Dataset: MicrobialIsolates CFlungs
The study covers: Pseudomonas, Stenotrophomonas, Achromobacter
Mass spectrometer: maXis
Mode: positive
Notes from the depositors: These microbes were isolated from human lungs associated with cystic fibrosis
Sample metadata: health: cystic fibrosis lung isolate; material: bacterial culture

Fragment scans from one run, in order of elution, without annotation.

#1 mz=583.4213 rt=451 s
284.201 [5]; 286.215 [55]; 287.219 [13]; 298.216 [100]; 299.218 [20]

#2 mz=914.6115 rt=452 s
320.197 [100]; 321.200 [25]; 616.173 [8]; 617.178 [4]; 617.403 [32]; 618.407 [19]; 619.410 [4]

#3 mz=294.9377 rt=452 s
158.059 [5]; 159.069 [100]; 160.075 [9]; 172.076 [94]; 173.083 [19]; 184.075 [9]; 185.082 [4]; 186.091 [13]; 198.090 [6]; 199.098 [3];
200.106 [4]

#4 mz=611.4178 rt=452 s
159.068 [4]; 296.200 [3]; 298.215 [100]; 299.217 [18]; 300.216 [5]; 314.210 [93]; 315.212 [21]; 316.218 [3]

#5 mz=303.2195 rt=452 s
159.068 [8]; 160.074 [16]; 161.074 [14]; 162.075 [6]; 172.074 [10]; 173.077 [14]; 174.080 [27]; 175.085 [10]; 178.047 [7]; 284.291 [22];
285.292 [8]; 299.219 [12]; 300.219 [32]; 301.224 [100]

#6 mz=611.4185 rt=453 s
298.216 [100]; 299.219 [23]; 300.221 [3]; 314.212 [96]; 315.214 [16]

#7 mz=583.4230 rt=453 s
284.201 [8]; 286.217 [43]; 287.220 [8]; 298.216 [100]; 299.219 [22]

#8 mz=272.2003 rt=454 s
146.062 [1]; 147.069 [2]; 159.068 [22]; 160.072 [4]; 172.076 [14]; 173.081 [2]; 175.064 [13]; 176.069 [2]; 186.050 [2]; 186.093 [2];
188.069 [2]; 270.182 [2]; 270.308 [1]; 272.200 [100]

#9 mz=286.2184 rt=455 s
146.061 [1]; 147.067 [1]; 159.069 [24]; 160.073 [3]; 172.076 [13]; 173.082 [3]; 175.064 [18]; 176.067 [2]; 184.075 [1]; 185.083 [1];
186.091 [2]; 188.071 [4]; 284.200 [3]; 286.219 [100]

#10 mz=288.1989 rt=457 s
146.061 [4]; 147.068 [3]; 159.069 [14]; 172.076 [7]; 175.064 [43]; 176.068 [8]; 188.072 [11]; 189.078 [3]; 286.218 [75]; 288.199 [100]

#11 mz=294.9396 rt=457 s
158.061 [7]; 159.069 [100]; 160.076 [7]; 172.076 [83]; 173.083 [14]; 183.068 [4]; 184.076 [12]; 185.083 [4]; 186.091 [9]; 197.083 [4];
198.091 [6]; 199.097 [4]; 200.106 [4]; 210.091 [8]

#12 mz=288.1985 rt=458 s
146.060 [3]; 147.068 [3]; 159.068 [9]; 172.076 [5]; 175.064 [45]; 176.068 [6]; 188.071 [11]; 189.077 [3]; 286.217 [54]; 288.198 [100]

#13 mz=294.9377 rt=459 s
158.060 [7]; 159.068 [100]; 160.074 [9]; 172.076 [91]; 173.083 [17]; 183.067 [3]; 184.075 [8]; 185.082 [4]; 186.091 [9]; 198.091 [7];
199.098 [3]; 200.106 [4]; 210.090 [6]

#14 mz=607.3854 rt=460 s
286.221 [7]; 298.218 [20]; 308.197 [34]; 309.202 [8]; 310.174 [22]; 311.183 [7]; 314.213 [26]; 315.219 [9]; 320.197 [100]; 320.253 [17];
321.201 [21]; 322.217 [5]

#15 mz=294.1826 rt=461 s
159.068 [100]; 160.075 [25]; 172.075 [77]; 173.080 [14]; 183.069 [23]; 184.074 [26]; 185.085 [15]; 196.075 [26]; 197.081 [33]; 198.087 [20];
210.091 [69]; 211.098 [16]; 213.111 [11]; 226.953 [18]

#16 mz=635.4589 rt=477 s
158.970 [4]; 172.079 [4]; 294.942 [3]; 310.176 [6]; 312.232 [82]; 313.237 [24]; 314.236 [3]; 324.233 [100]; 325.235 [28]; 326.241 [4];
347.127 [4]; 347.227 [4]; 430.912 [3]

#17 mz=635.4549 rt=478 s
159.072 [3]; 172.071 [6]; 198.091 [4]; 226.948 [5]; 312.230 [94]; 313.235 [15]; 314.244 [4]; 322.214 [4]; 324.231 [100]; 325.234 [29];
326.235 [5]; 346.209 [7]; 347.124 [4]; 362.929 [4]

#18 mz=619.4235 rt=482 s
298.214 [24]; 299.224 [4]; 300.233 [35]; 301.235 [6]; 310.213 [7]; 312.236 [7]; 317.224 [7]; 320.199 [30]; 321.211 [6]; 322.213 [100];
323.214 [17]; 324.232 [52]; 325.233 [5]

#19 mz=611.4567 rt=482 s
298.218 [18]; 299.218 [4]; 300.232 [84]; 301.235 [21]; 302.239 [4]; 310.216 [6]; 312.233 [100]; 313.234 [25]; 316.228 [3]; 322.215 [5];
324.231 [8]

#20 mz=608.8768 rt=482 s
159.064 [6]; 298.216 [25]; 299.224 [6]; 300.232 [75]; 301.235 [11]; 310.173 [4]; 310.218 [14]; 312.233 [100]; 313.236 [18]; 314.211 [3];
322.212 [6]; 324.231 [7]

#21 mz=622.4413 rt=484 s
300.232 [15]; 301.237 [3]; 320.203 [3]; 322.215 [100]; 323.217 [32]; 324.230 [21]; 325.238 [4]

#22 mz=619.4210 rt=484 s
300.233 [15]; 301.234 [8]; 316.226 [6]; 317.229 [5]; 320.197 [3]; 322.214 [100]; 323.217 [16]; 324.232 [5]

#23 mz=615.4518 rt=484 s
300.233 [100]; 301.235 [23]; 302.240 [4]; 312.230 [5]; 313.234 [4]; 316.227 [34]; 317.229 [12]

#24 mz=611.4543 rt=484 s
298.215 [5]; 300.232 [100]; 301.236 [14]; 312.233 [48]; 313.235 [9]; 314.208 [4]; 316.227 [34]

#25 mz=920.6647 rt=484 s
322.215 [100]; 323.216 [22]; 324.220 [3]; 619.427 [3]; 621.439 [37]; 622.441 [19]; 623.447 [4]

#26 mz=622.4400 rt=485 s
300.232 [10]; 322.214 [100]; 323.216 [25]; 324.231 [14]; 622.441 [4]

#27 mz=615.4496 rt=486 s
300.232 [100]; 301.234 [23]; 316.226 [44]; 317.229 [10]

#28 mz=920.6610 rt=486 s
320.196 [3]; 322.213 [100]; 323.216 [20]; 324.220 [3]; 621.435 [24]; 622.436 [21]; 623.434 [3]

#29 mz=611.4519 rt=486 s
298.215 [6]; 300.232 [100]; 301.235 [13]; 312.232 [20]; 313.237 [6]; 316.226 [24]; 322.215 [7]

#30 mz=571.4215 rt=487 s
260.166 [5]; 270.186 [7]; 272.200 [53]; 273.203 [18]; 275.187 [4]; 288.198 [5]; 300.232 [100]; 301.237 [26]

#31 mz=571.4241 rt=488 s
270.182 [4]; 272.200 [50]; 273.202 [6]; 288.198 [7]; 298.207 [5]; 300.232 [100]; 301.234 [20]; 302.236 [4]; 314.208 [5]; 316.232 [8]

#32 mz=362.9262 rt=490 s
158.963 [12]; 226.956 [15]; 322.213 [100]; 323.216 [27]; 324.211 [5]

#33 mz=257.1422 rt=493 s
146.060 [9]; 147.064 [9]; 175.063 [100]; 188.070 [11]

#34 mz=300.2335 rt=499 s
159.068 [11]; 160.074 [1]; 172.078 [5]; 173.081 [2]; 175.060 [1]; 185.083 [1]; 186.091 [2]; 186.221 [1]; 188.066 [1]; 298.219 [5];
298.347 [3]; 300.234 [100]

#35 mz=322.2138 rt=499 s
159.070 [48]; 160.076 [22]; 172.076 [61]; 173.083 [20]; 184.075 [61]; 185.086 [49]; 197.089 [25]; 198.091 [100]; 199.098 [31]; 210.087 [50];
224.111 [24]; 225.121 [27]; 320.257 [33]; 322.213 [74]

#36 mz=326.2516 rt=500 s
159.069 [31]; 160.074 [6]; 172.078 [47]; 173.083 [19]; 174.085 [2]; 184.076 [3]; 185.083 [2]; 186.092 [6]; 198.092 [4]; 199.097 [2];
200.107 [4]; 214.124 [3]; 324.233 [11]; 326.252 [100]

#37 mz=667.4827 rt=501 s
324.234 [7]; 326.247 [100]; 327.250 [19]; 342.242 [82]; 343.245 [19]; 344.250 [3]; 346.214 [4]

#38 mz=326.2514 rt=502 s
159.070 [44]; 160.074 [11]; 172.078 [52]; 173.083 [30]; 174.086 [2]; 184.076 [3]; 186.092 [10]; 198.092 [4]; 199.099 [2]; 200.108 [6];
214.123 [5]; 256.170 [2]; 324.232 [7]; 326.253 [100]

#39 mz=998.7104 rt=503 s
200.951 [5]; 262.918 [6]; 342.230 [5]; 348.230 [100]; 349.233 [25]; 673.472 [51]; 674.467 [27]

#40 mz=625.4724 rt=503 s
298.218 [16]; 299.222 [9]; 300.233 [41]; 301.233 [14]; 302.236 [5]; 314.210 [3]; 324.230 [3]; 326.249 [100]; 327.252 [17]; 342.247 [6]

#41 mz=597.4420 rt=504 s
270.182 [6]; 272.201 [56]; 273.204 [9]; 274.203 [4]; 310.175 [4]; 314.211 [6]; 324.232 [7]; 326.248 [100]; 327.252 [32]; 342.243 [10]

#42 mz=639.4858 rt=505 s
314.248 [34]; 315.249 [6]; 326.248 [100]; 327.249 [32]; 328.252 [4]

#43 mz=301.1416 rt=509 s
159.068 [30]; 160.070 [7]; 172.075 [24]; 173.080 [7]; 174.089 [5]; 175.063 [5]; 186.089 [5]; 245.073 [6]; 299.217 [18]; 301.142 [100]

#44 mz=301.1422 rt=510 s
159.069 [17]; 160.070 [7]; 172.076 [14]; 173.080 [3]; 299.221 [5]; 301.142 [100]

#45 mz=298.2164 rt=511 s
159.069 [59]; 160.071 [11]; 172.077 [33]; 173.081 [17]; 175.067 [12]; 185.080 [16]; 298.216 [100]

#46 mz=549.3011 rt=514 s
104.992 [5]; 149.018 [17]; 215.101 [7]; 233.112 [31]; 234.122 [6]; 260.163 [18]; 288.195 [48]; 289.200 [11]; 379.169 [63]; 380.171 [13];
381.187 [6]; 549.298 [100]

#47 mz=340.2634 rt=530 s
159.068 [14]; 160.071 [7]; 172.078 [18]; 173.084 [13]; 174.054 [5]; 186.089 [4]; 198.098 [4]; 200.111 [3]; 338.204 [4]; 338.245 [4];
340.265 [100]

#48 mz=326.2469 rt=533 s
159.068 [11]; 172.075 [16]; 184.070 [5]; 326.247 [100]

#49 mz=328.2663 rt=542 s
159.069 [14]; 160.074 [2]; 172.076 [7]; 173.081 [2]; 184.076 [1]; 185.082 [1]; 186.091 [2]; 186.222 [1]; 214.123 [1]; 326.248 [3];
326.377 [7]; 328.266 [100]

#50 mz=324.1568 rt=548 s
159.066 [5]; 172.076 [4]; 184.077 [7]; 184.207 [6]; 185.081 [9]; 186.221 [100]; 187.228 [6]; 308.158 [3]; 322.270 [5]; 324.153 [10]

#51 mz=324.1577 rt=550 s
159.066 [13]; 172.075 [10]; 186.221 [100]; 187.225 [10]; 322.220 [9]; 322.267 [16]; 324.157 [8]

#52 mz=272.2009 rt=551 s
146.061 [2]; 159.069 [22]; 160.072 [4]; 172.074 [15]; 173.082 [4]; 175.062 [6]; 176.065 [4]; 184.078 [3]; 188.066 [3]; 200.104 [4];
230.140 [3]; 270.189 [4]; 270.315 [6]; 272.202 [100]

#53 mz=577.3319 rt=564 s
104.991 [14]; 149.018 [9]; 215.107 [9]; 233.114 [29]; 243.133 [7]; 261.145 [11]; 262.150 [6]; 288.195 [46]; 289.196 [12]; 379.170 [80];
380.172 [17]; 407.202 [29]; 408.202 [8]; 577.331 [100]

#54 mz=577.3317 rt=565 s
104.990 [11]; 215.103 [6]; 216.105 [5]; 233.111 [17]; 261.143 [7]; 275.122 [7]; 288.194 [30]; 289.198 [9]; 379.171 [87]; 380.173 [15];
381.168 [5]; 407.201 [23]; 408.206 [5]; 577.330 [100]

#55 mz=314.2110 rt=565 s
146.062 [11]; 147.067 [10]; 174.057 [13]; 175.062 [36]; 176.068 [4]; 186.056 [4]; 188.069 [22]; 189.071 [3]; 202.084 [8]; 314.211 [100]

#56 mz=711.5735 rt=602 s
236.922 [5]; 356.293 [100]; 357.295 [19]; 358.299 [11]

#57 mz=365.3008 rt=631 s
158.963 [18]; 226.951 [8]; 306.264 [5]; 365.302 [100]

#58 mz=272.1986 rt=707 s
159.066 [26]; 172.076 [8]; 230.136 [5]; 272.197 [100]
